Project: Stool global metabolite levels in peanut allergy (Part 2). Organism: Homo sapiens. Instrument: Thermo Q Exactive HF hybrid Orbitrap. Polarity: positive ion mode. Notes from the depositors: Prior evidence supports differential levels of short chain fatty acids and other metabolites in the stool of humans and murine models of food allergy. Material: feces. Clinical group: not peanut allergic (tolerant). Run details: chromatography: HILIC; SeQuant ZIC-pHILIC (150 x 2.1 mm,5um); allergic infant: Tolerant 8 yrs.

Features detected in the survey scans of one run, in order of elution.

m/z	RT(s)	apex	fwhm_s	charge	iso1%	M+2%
308.148	235	2.3e5	69	-	-	-
202.108	235	1.8e5	25	-	-	-
224.092	235	1.7e5	36	-	-	-
201.076	235	1.7e5	30	-	-	-
227.139	235	1.6e5	39	-	-	-
362.146	235	1.6e5	24	-	-	-
250.118	235	1.4e5	28	-	-	-
173.129	235	1.3e5	38	-	-	-
132.102	237	4.7e5	13	-	-	-
264.135	237	1.3e5	73	-	-	-
139.018	237	1.3e5	37	-	-	-
135.102	238	5.4e5	60	-	-	-
193.123	238	4.2e5	27	-	-	-
230.158	239	3.0e5	38	-	-	-
127.039	239	2.1e5	18	-	-	-
197.129	239	1.5e5	32	-	-	-
218.139	239	1.4e5	17	-	-	-
255.153	239	1.3e5	18	-	-	-
284.197	241	7.1e5	25	-	-	-
293.064	241	4.5e5	18	-	-	-
342.153	241	3.8e5	37	1	20	-
174.059	241	2.0e5	23	-	-	-
308.150	241	2.0e5	66	-	-	-
362.142	241	1.6e5	34	-	-	-
234.134	241	1.5e5	26	-	-	-
265.117	241	1.5e5	69	-	-	-
628.385	241	1.5e5	21	-	-	-
255.153	241	1.3e5	25	-	-	-
309.087	242	5.7e5	10	-	-	-
198.113	242	3.7e5	64	-	-	-
249.126	242	2.6e5	20	-	-	-
251.104	242	1.9e5	26	-	-	-
345.116	242	1.9e5	34	-	-	-
197.092	242	1.9e5	20	-	-	-
116.071	242	1.7e5	18	-	-	-
152.128	242	1.6e5	12	-	-	-
310.130	242	1.6e5	42	-	-	-
218.102	242	1.4e5	36	-	-	-
325.175	243	8.2e5	20	1	20	-
127.039	243	2.2e5	27	-	-	-
